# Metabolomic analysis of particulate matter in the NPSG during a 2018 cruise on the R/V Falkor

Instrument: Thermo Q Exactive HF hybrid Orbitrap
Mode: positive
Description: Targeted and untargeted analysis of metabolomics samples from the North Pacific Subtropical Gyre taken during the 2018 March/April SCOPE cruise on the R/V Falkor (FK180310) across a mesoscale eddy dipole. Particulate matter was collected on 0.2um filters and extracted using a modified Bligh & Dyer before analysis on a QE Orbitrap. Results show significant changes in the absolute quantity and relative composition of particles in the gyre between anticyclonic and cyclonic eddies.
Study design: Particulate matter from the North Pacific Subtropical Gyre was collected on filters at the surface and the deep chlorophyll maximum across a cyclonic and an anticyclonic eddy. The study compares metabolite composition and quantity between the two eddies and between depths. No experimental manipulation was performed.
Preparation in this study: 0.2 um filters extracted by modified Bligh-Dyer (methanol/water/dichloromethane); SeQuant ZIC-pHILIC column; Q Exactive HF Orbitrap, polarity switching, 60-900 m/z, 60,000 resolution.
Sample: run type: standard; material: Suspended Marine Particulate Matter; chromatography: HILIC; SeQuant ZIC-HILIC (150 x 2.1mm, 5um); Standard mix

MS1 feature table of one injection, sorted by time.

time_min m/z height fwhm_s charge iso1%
8.40 154.072 6.9e4 13 - -
8.40 237.148 5.5e4 11 - -
8.40 112.040 4.2e4 16 - -
8.41 155.070 1.1e5 52 - -
8.41 225.079 7.7e4 15 - -
8.41 76.103 6.1e4 10 - -
8.41 112.087 5.0e4 27 - -
8.41 114.055 4.5e4 5 - -
8.43 108.056 5.1e4 7 - -
8.43 228.019 4.8e4 36 - -
8.43 299.149 4.3e4 7 - -
8.44 316.175 4.5e4 14 - -
8.44 354.051 4.1e4 11 - -
8.46 83.018 7.9e4 98 - -
8.46 169.122 5.4e4 53 - -
8.46 222.149 5.1e4 30 - -
8.46 121.065 5.1e4 21 - -
8.46 454.961 4.4e4 7 - -
8.46 97.040 4.4e4 23 - -
8.46 240.142 4.2e4 13 - -
8.46 173.081 4.2e4 14 - -
8.46 98.069 4.2e4 6 - -
8.47 115.059 7.3e4 12 - -
8.47 252.144 6.4e4 23 - -
8.47 130.098 4.5e4 9 - -
8.47 202.108 4.2e4 10 - -
8.47 324.846 4.2e4 16 - -
8.50 157.028 4.4e4 7 - -
8.50 267.977 4.3e4 8 - -
8.52 186.112 2.0e5 22 - -
8.52 198.089 7.1e4 13 - -
8.52 123.394 5.0e4 5 - -
8.52 122.689 4.6e4 12 - -
8.52 91.543 4.6e4 11 - -
8.55 352.197 5.5e4 14 - -
8.55 318.155 4.7e4 10 - -
8.55 140.067 4.4e4 10 - -
8.55 229.107 4.2e4 26 - -
8.58 63.064 1.8e5 417 - -
8.58 60.058 4.9e4 8 - -
8.58 175.112 3.9e4 8 - -
8.59 142.002 2.2e5 84 - -
8.59 157.097 8.8e4 14 - -
8.59 498.950 6.8e4 61 - -
8.59 241.107 5.5e4 13 - -
8.59 350.181 3.8e4 6 - -
8.61 176.026 5.4e4 16 - -
8.61 245.124 4.8e4 18 - -
8.61 210.113 4.3e4 5 - -
8.62 177.058 1.1e5 13 - -
8.62 88.040 6.4e4 66 - -
8.64 259.129 1.1e5 14 - -
8.64 140.082 7.4e4 15 - -
8.64 414.980 6.8e4 53 - -
8.64 106.038 5.5e4 47 - -
8.64 112.040 5.2e4 4 - -
8.64 177.127 5.2e4 22 - -
8.64 147.113 4.4e4 12 - -
8.64 542.941 4.3e4 21 - -
8.65 350.217 5.9e4 27 - -
8.65 115.059 5.5e4 80 - -
8.65 152.074 5.1e4 4 - -
8.65 202.108 4.7e4 10 - -
8.65 456.885 4.4e4 14 - -
8.67 438.998 6.5e4 80 - -
8.67 227.311 4.5e4 30 - -
8.68 142.054 2.3e5 124 - -
8.68 437.997 1.3e5 71 - -
8.68 114.956 5.3e4 34 - -
8.68 167.093 4.1e4 15 - -
8.70 172.133 7.2e4 36 - -
8.70 242.223 6.9e4 48 - -
8.70 202.180 6.5e4 13 - -
8.70 91.543 6.5e4 5 - -
8.70 318.103 5.2e4 5 - -
8.70 316.000 4.9e4 18 - -
8.70 119.069 4.6e4 10 - -
8.70 161.096 4.6e4 8 - -
8.70 101.028 4.6e4 27 - -
8.70 500.949 4.1e4 5 - -
8.71 160.012 1.6e5 48 - -
8.71 197.995 7.3e4 31 - -
8.71 144.052 5.1e4 30 - -
8.71 366.212 4.3e4 33 - -
8.71 114.055 4.3e4 15 - -
8.73 231.983 1.3e5 45 - -
8.73 176.092 1.0e5 20 - -
8.73 501.914 5.1e4 30 - -
8.73 163.112 4.2e4 9 - -
8.73 101.985 4.1e4 12 - -
8.74 243.016 7.9e4 35 - -
8.74 439.995 5.8e4 42 - -
8.74 135.117 5.5e4 21 - -
8.74 223.097 4.2e4 7 - -
8.74 290.196 4.0e4 14 - -
8.74 346.222 3.9e4 5 - -
8.74 311.185 3.8e4 5 - -
8.76 180.044 1.7e5 126 - -
8.76 134.106 1.6e5 14 - -
8.76 224.037 1.2e5 69 - -
8.76 143.055 7.7e4 117 - -
8.76 105.074 5.0e4 31 - -
8.76 272.134 5.0e4 9 - -
8.76 284.988 4.9e4 20 - -
8.76 246.134 4.0e4 25 - -
8.77 147.100 2.8e5 27 - -
8.77 133.099 1.4e5 13 - -
8.77 308.990 8.6e4 79 - -
8.77 312.910 6.4e4 44 - -
8.77 394.007 5.5e4 31 - -
8.77 140.067 5.4e4 31 - -
8.77 237.149 4.5e4 14 - -
8.77 356.938 4.5e4 11 - -
8.79 88.113 9.7e4 171 - -
8.79 166.136 8.8e4 23 - -
8.79 98.995 4.2e4 11 - -
8.80 201.039 2.3e5 91 - -
8.80 167.067 2.2e5 110 - -
8.80 200.042 2.0e5 94 - -
8.80 138.028 1.3e5 108 - -
8.82 396.970 1.4e5 61 - -
8.82 183.036 1.1e5 11 - -
8.82 207.073 1.0e5 49 - -
8.82 123.117 9.2e4 39 - -
8.82 140.021 7.8e4 72 - -
8.82 116.002 7.4e4 78 - -
8.82 136.022 6.5e4 216 - -
8.82 166.083 6.4e4 29 - -
8.82 173.992 4.5e4 22 - -
8.82 350.017 4.4e4 21 - -
8.82 354.978 4.2e4 25 - -
8.82 244.118 4.2e4 24 - -
8.82 97.040 4.1e4 8 - -
8.82 178.083 3.8e4 7 - -
8.83 190.107 2.9e5 29 - -
8.83 314.997 2.4e5 88 - -
8.83 185.026 1.2e5 60 - -
8.83 352.980 1.1e5 57 - -
8.83 216.005 8.5e4 12 - -
8.83 140.082 7.7e4 42 - -
8.83 454.961 5.7e4 20 - -
8.83 329.964 5.1e4 40 - -
8.83 259.008 5.0e4 30 - -
8.83 332.207 4.6e4 53 - -
8.85 271.008 1.7e5 60 - -
8.85 398.968 5.9e4 63 - -
8.85 189.123 5.5e4 5 - -
8.85 74.033 5.2e4 10 - -
8.85 99.041 4.2e4 17 - -
8.85 277.199 4.1e4 10 - -
8.85 60.058 3.8e4 17 - -
8.86 279.001 5.8e4 38 - -
8.86 149.112 4.1e4 20 - -
8.86 245.138 4.0e4 10 - -
8.88 256.081 1.2e5 13 - -
8.88 136.076 1.0e5 24 - -
8.88 138.103 5.4e4 29 - -
8.88 168.102 4.4e4 32 - -
8.89 165.055 5.1e4 15 - -
8.89 112.087 4.7e4 13 - -
8.89 93.041 4.6e4 20 - -
8.89 183.160 4.3e4 17 - -
8.89 341.196 4.2e4 5 - -
8.91 244.018 6.9e4 32 - -
8.91 147.092 5.7e4 15 - -
8.91 163.075 5.6e4 22 - -
8.91 74.531 5.1e4 19 - -
8.91 147.113 4.6e4 13 - -
8.92 148.043 9.7e4 14 - -
8.92 139.972 9.4e4 24 - -
8.92 180.999 7.3e4 25 - -
8.92 302.160 5.7e4 21 - -
8.92 285.170 5.2e4 23 - -
8.92 172.181 5.1e4 24 - -
8.92 143.070 4.7e4 5 - -
8.94 143.011 5.9e4 42 - -
8.94 318.112 4.6e4 5 - -
8.95 250.129 8.5e4 60 - -
8.95 169.050 6.0e4 54 - -
8.95 226.180 4.9e4 27 - -
8.95 108.081 4.7e4 33 - -
8.95 151.075 4.6e4 25 - -
8.95 122.689 4.3e4 7 - -
8.95 163.098 4.2e4 40 - -
8.95 176.128 4.0e4 7 - -
8.97 125.020 1.2e5 95 - -
8.97 173.948 4.3e4 14 - -
8.98 251.991 2.3e5 508 - -
8.98 251.985 7.9e4 30 - -
8.98 112.087 5.5e4 65 - -
8.98 177.091 3.9e4 9 - -
9.00 223.977 2.6e5 512 - -
9.00 241.004 7.0e4 38 - -
9.00 127.050 5.2e4 33 - -
9.01 292.014 2.3e5 444 - -
9.01 180.077 2.2e5 14 - -
9.01 214.975 1.6e5 27 - -
9.01 181.069 1.2e5 13 - -
9.01 136.047 6.1e4 10 - -
9.01 243.022 5.0e4 23 - -
9.01 108.056 4.0e4 5 - -
9.03 258.984 1.2e5 20 - -
9.03 216.972 7.1e4 33 - -
9.03 63.027 6.5e4 8 - -
9.03 239.957 4.8e4 12 - -
9.03 202.108 4.6e4 8 - -
9.03 227.310 3.8e4 37 - -
9.04 261.144 4.4e4 22 - -
9.04 309.093 4.3e4 7 - -
9.06 182.081 2.7e5 25 - -
9.06 163.075 4.9e4 11 - -
9.06 182.059 4.5e4 6 - -
9.06 97.040 4.4e4 25 - -
9.06 161.096 4.0e4 7 - -
9.06 130.097 3.9e4 5 - -
9.06 220.118 3.8e4 5 - -
9.09 358.169 6.1e4 16 - -
9.09 131.081 3.7e4 9 - -
9.10 191.074 1.6e5 15 - -
9.10 161.137 6.6e4 13 - -
9.10 243.988 6.5e4 30 - -
9.10 177.978 5.5e4 24 - -
9.10 294.917 4.5e4 23 - -
9.10 306.155 4.1e4 7 - -
9.15 100.040 6.8e4 29 - -
9.16 161.092 1.4e5 19 - -
9.16 144.066 5.7e4 18 - -
9.16 234.938 4.8e4 25 - -
9.16 242.003 4.4e4 11 - -
9.18 100.981 4.8e4 22 - -
9.22 145.061 2.0e5 17 - -
9.28 134.081 2.9e5 14 - -
9.28 85.077 5.1e4 24 - -
9.30 111.067 5.1e4 11 - -
9.30 98.060 4.6e4 18 - -
9.31 135.081 4.2e4 15 - -
9.33 148.097 6.1e4 36 - -
9.33 235.930 4.4e4 5 - -
9.33 74.033 4.1e4 5 - -
9.36 237.927 4.8e4 4 - -
9.36 167.093 4.1e4 13 - -
9.36 238.968 3.8e4 11 - -
9.38 189.076 2.0e5 18 - -
9.38 236.926 1.7e5 51 - -
9.39 234.929 1.4e5 49 - -
9.39 151.042 1.2e5 13 - -
9.39 175.949 4.4e4 7 - -
9.39 298.879 4.4e4 8 - -
9.39 305.900 3.9e4 5 - -
9.39 202.180 3.7e4 6 - -
9.41 165.058 1.4e5 12 - -
9.41 176.092 5.4e4 23 - -
9.42 294.885 1.5e5 51 - -
9.42 272.134 1.5e5 15 - -
9.42 255.107 9.6e4 12 - -
9.42 232.155 4.3e4 25 - -
9.44 157.939 1.0e5 55 - -
9.44 238.924 7.8e4 47 - -
9.44 93.041 4.3e4 30 - -
9.45 95.049 4.4e4 24 - -
9.45 243.123 4.3e4 9 - -
9.45 276.958 3.8e4 33 - -
9.47 195.076 1.5e5 13 - -
9.48 250.907 1.3e5 45 - -
9.48 343.006 4.4e4 16 - -
9.50 174.988 2.1e5 34 - -
9.50 268.911 9.8e4 23 - -
9.50 264.916 9.6e4 30 - -
9.50 159.936 9.1e4 47 - -
9.50 716.025 7.1e4 24 - -
9.50 182.970 6.8e4 29 - -
9.50 253.953 5.6e4 35 - -
9.50 230.047 5.5e4 13 - -
9.50 251.956 5.4e4 22 - -
9.50 183.160 5.1e4 51 - -
9.50 295.920 5.1e4 21 - -
9.50 250.900 4.1e4 9 - -
9.50 206.987 3.8e4 10 - -
9.51 87.045 2.1e5 14 - -
9.51 128.983 8.4e4 27 - -
9.51 130.980 6.4e4 33 - -
9.51 180.102 4.0e4 5 - -
9.53 288.933 2.3e5 37 - -
9.53 181.986 2.0e5 29 - -
9.53 200.962 1.8e5 55 - -
9.53 283.050 1.7e5 18 - -
9.53 184.967 8.4e4 27 - -
9.53 156.033 8.0e4 22 - -
9.53 723.052 6.4e4 19 - -
9.53 662.061 6.1e4 16 - -
9.53 246.906 5.6e4 17 - -
9.53 302.907 4.4e4 12 - -
9.53 136.087 4.2e4 8 - -
9.53 479.772 3.9e4 14 - -
9.54 183.984 2.1e5 28 - -
9.54 660.064 9.0e4 16 - -
9.54 381.855 5.7e4 36 - -
9.54 386.850 5.4e4 31 - -
9.54 294.925 4.8e4 30 - -
9.54 236.987 4.5e4 16 - -
9.56 170.010 1.9e5 32 - -
9.56 287.044 1.9e5 21 - -
9.56 116.118 1.8e5 14 - -
9.56 383.852 1.6e5 32 - -
9.56 497.060 1.6e5 18 - -
9.56 442.060 1.6e5 14 - -
9.56 554.057 1.5e5 15 - -
9.56 553.059 1.4e5 15 - -
9.56 181.037 1.3e5 18 - -
9.56 185.981 1.0e5 30 - -
9.56 658.067 7.9e4 17 - -
9.56 718.022 7.7e4 25 - -
9.56 88.064 7.4e4 22 - -
9.56 315.880 7.0e4 33 - -
9.56 339.048 6.7e4 15 - -
9.56 248.903 6.5e4 37 - -
9.56 289.041 5.8e4 18 - -
9.56 445.055 5.5e4 7 - -
9.56 235.930 4.5e4 12 - -
9.56 656.069 4.4e4 7 - -
9.56 169.134 4.1e4 5 - -
9.57 448.051 2.9e5 13 - -
9.57 205.986 2.7e5 27 - -
9.57 393.050 2.6e5 16 - -
9.57 391.053 2.5e5 17 - -
9.57 499.057 2.2e5 13 - -
9.57 198.965 2.1e5 55 - -
9.57 552.061 1.8e5 14 - -
9.57 501.054 1.5e5 14 - -
9.57 172.007 1.5e5 27 - -
9.57 171.994 1.3e5 36 - -
9.57 219.960 1.1e5 47 - -
9.57 555.056 9.5e4 13 - -
9.57 605.064 8.4e4 12 - -
9.57 277.906 8.3e4 27 - -
9.57 166.053 8.1e4 16 - -
9.57 503.051 7.7e4 12 - -
9.57 495.063 6.7e4 11 - -
9.57 165.961 5.5e4 25 - -
9.57 74.531 5.4e4 37 - -
9.57 237.927 4.7e4 21 - -
9.57 89.060 4.4e4 12 - -
9.57 132.984 4.4e4 16 - -
9.57 157.987 4.0e4 23 - -
9.59 721.055 2.3e5 21 - -
9.59 265.930 2.2e5 33 - -
9.59 209.987 2.1e5 44 - -
9.59 395.048 1.4e5 17 - -
9.59 303.903 1.2e5 28 - -
9.59 299.909 8.5e4 21 - -
9.59 232.044 6.0e4 20 - -
9.59 607.061 5.9e4 18 - -
9.59 221.957 5.7e4 38 - -
9.59 200.002 5.5e4 9 - -
9.59 202.959 5.0e4 40 - -
9.59 71.038 4.8e4 10 - -
9.59 275.909 4.4e4 18 - -
9.59 174.004 4.2e4 11 - -
9.59 158.975 4.1e4 42 - -
9.59 305.900 4.1e4 9 - -
9.60 285.047 2.6e5 22 - -
9.60 168.954 1.8e5 32 - -
9.60 263.932 1.6e5 29 1 25
9.60 267.927 1.5e5 34 - -
9.60 209.981 1.4e5 31 - -
9.60 266.914 1.3e5 32 - -
9.60 90.056 1.2e5 16 - -
9.60 389.056 1.1e5 18 - -
9.60 551.062 1.1e5 13 - -
9.60 115.123 6.7e4 18 - -
9.60 254.901 6.6e4 39 - -
9.60 313.883 6.3e4 28 - -
9.60 556.055 5.7e4 15 - -
9.60 167.958 5.1e4 29 - -
9.60 341.045 4.1e4 9 - -
9.62 168.961 1.8e5 41 - -
9.62 385.849 1.6e5 31 - -
9.62 117.955 1.3e5 37 - -
9.62 174.995 1.3e5 33 - -
9.62 450.048 1.1e5 12 - -
9.62 344.042 1.0e5 14 - -
9.62 387.846 9.0e4 35 - -
9.62 720.019 6.9e4 31 - -
9.62 384.853 5.5e4 28 - -
9.62 169.072 5.2e4 16 - -
9.62 241.930 4.9e4 17 - -
9.62 162.015 4.9e4 47 - -
9.62 345.003 4.2e4 13 - -
9.62 283.283 4.0e4 5 - -
9.63 158.981 2.9e5 47 - -
9.63 266.160 2.7e5 12 - -
9.63 301.906 1.4e5 28 - -
9.63 211.984 1.3e5 45 - -
9.63 252.904 1.3e5 41 - -
9.63 296.882 9.9e4 51 - -
9.63 550.063 7.5e4 21 - -
9.63 161.033 6.6e4 64 - -
9.63 266.930 6.1e4 32 - -
9.63 254.937 5.3e4 41 - -
9.63 269.924 5.0e4 24 - -
